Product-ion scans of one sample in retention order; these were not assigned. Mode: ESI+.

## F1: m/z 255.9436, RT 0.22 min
   ProductMz       I(rel)
      80.948         1.00
     120.003         0.81
      82.945         0.33
     200.040         0.13
     219.082         0.10
     138.906         0.04
     232.928         0.04
     140.903         0.04
      90.977         0.03
     198.862         0.02
     159.050         0.02

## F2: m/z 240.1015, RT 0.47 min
   ProductMz       I(rel)
     240.102         1.00
     128.045         0.07
     151.983         0.05
     120.011         0.05
     110.035         0.02
     120.996         0.02
     136.045         0.02
      91.054         0.02
     104.047         0.02

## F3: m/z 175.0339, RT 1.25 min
   ProductMz       I(rel)
     125.002         1.00
     128.951         0.67
     106.992         0.65
     158.003         0.38
     175.034         0.37
     146.961         0.30
     135.945         0.29
      97.008         0.24
     114.972         0.20
      55.935         0.19
     153.956         0.14
     107.951         0.12
     146.060         0.10
      88.969         0.09
     158.961         0.09
     125.961         0.09
     130.008         0.07
     133.927         0.07
     166.029         0.07
      62.982         0.06
      90.948         0.06
     148.018         0.05
      96.961         0.05
     133.949         0.05
     126.955         0.05
     101.115         0.04
      78.998         0.04
     151.937         0.04
     140.958         0.03
     126.135         0.03
      70.940         0.03

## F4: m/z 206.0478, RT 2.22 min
   ProductMz       I(rel)
      84.960         1.00
     143.996         0.41
     125.986         0.26
     102.971         0.22
     184.969         0.15
     116.053         0.15
      59.050         0.08
     163.882         0.07

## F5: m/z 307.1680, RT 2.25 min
   ProductMz       I(rel)
      74.097         1.00
     262.989         0.17
     199.027         0.17
     181.016         0.11
     281.000         0.10
     244.979         0.04
      75.100         0.03
     242.147         0.03
     183.033         0.02
     173.930         0.02
     241.062         0.02
     116.035         0.02
     229.261         0.02

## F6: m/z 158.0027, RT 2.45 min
   ProductMz       I(rel)
     125.002         1.00
     106.992         0.94
     113.964         0.69
     128.951         0.61
      97.008         0.52
      55.935         0.46
     131.974         0.29
     135.945         0.28
      90.977         0.25
      78.998         0.20
     146.961         0.20
      90.948         0.17
     114.972         0.15
     107.951         0.15
      72.938         0.14
     153.956         0.12
     125.961         0.11
      72.081         0.10
      88.969         0.10
     111.968         0.08
      98.097         0.08
     141.959         0.05
      73.946         0.05
      96.961         0.04
     148.019         0.03
     115.979         0.03
      95.086         0.03
     158.003         0.03
      70.959         0.03
      71.930         0.02
     149.985         0.02
      70.066         0.02
     105.935         0.02

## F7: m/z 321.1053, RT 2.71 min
   ProductMz       I(rel)
     321.105         1.00
     261.073         0.34
     221.042         0.27
     128.953         0.14
      80.948         0.10
     135.016         0.08
     130.939         0.08
     312.061         0.08
     293.994         0.08
     237.084         0.07
      88.924         0.07
     262.075         0.07
     183.851         0.07
     135.928         0.07
      52.900         0.06
      51.946         0.06
      56.897         0.05

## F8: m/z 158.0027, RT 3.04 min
   ProductMz       I(rel)
     125.003         1.00
     106.992         0.90
      97.008         0.57
     128.951         0.48
     113.964         0.47
      90.977         0.38
      55.935         0.28
      78.997         0.20
     135.945         0.20
     131.974         0.19
      72.938         0.14
     146.961         0.14
      72.081         0.13
     107.951         0.10
      90.948         0.10
     114.971         0.10
      98.097         0.09
      88.969         0.06
      70.066         0.06
     153.956         0.05
     125.961         0.04
     111.968         0.04
      95.086         0.03
      96.961         0.03
      56.943         0.03
      70.958         0.03
     158.002         0.03
     129.954         0.03
      89.940         0.03
     148.018         0.03
     115.123         0.02
     141.139         0.02
     112.138         0.02
     149.985         0.02
     130.008         0.02

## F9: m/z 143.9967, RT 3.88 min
   ProductMz       I(rel)
     100.112         1.00
      84.960         0.34
     121.966         0.31
     114.115         0.24
      72.081         0.18
      79.018         0.09
     120.024         0.09
     103.956         0.08
     102.971         0.06
      88.024         0.06
      62.930         0.04
      58.066         0.03
     120.981         0.03
      55.055         0.03
      97.008         0.03
     101.116         0.03
      70.013         0.03
      98.097         0.02
      85.076         0.02
     115.119         0.02

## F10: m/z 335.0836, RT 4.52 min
   ProductMz       I(rel)
      80.948         1.00
      90.977         0.46
     335.084         0.38
     158.964         0.17
     268.925         0.11
     291.093         0.11
     143.189         0.09
     119.962         0.07
     193.768         0.07
     144.143         0.07
      70.000         0.06

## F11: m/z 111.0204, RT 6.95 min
   ProductMz       I(rel)
      87.004         1.00
      88.005         0.98
      97.010         0.66
      89.002         0.49
      98.007         0.32
      70.066         0.13
      96.010         0.10
      83.061         0.07
      77.999         0.07
      72.938         0.06
      93.045         0.04
      69.045         0.04
      70.029         0.04
      87.060         0.03
     107.942         0.03
      59.953         0.03
      94.972         0.03
      57.935         0.02
      59.017         0.02
      54.957         0.02

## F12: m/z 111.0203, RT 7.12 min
   ProductMz       I(rel)
      88.005         1.00
      97.010         0.72
      89.002         0.45
      87.004         0.41
      98.008         0.25
     106.015         0.07
      70.066         0.06
      83.061         0.04
      69.045         0.04
      98.961         0.04
      70.029         0.03
      96.010         0.03
      79.997         0.02
      57.936         0.02

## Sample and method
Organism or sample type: Homo sapiens
Mass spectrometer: Q Exactive
Study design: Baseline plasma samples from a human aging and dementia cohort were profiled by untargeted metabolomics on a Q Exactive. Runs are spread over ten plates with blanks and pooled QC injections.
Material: blood plasma
Project: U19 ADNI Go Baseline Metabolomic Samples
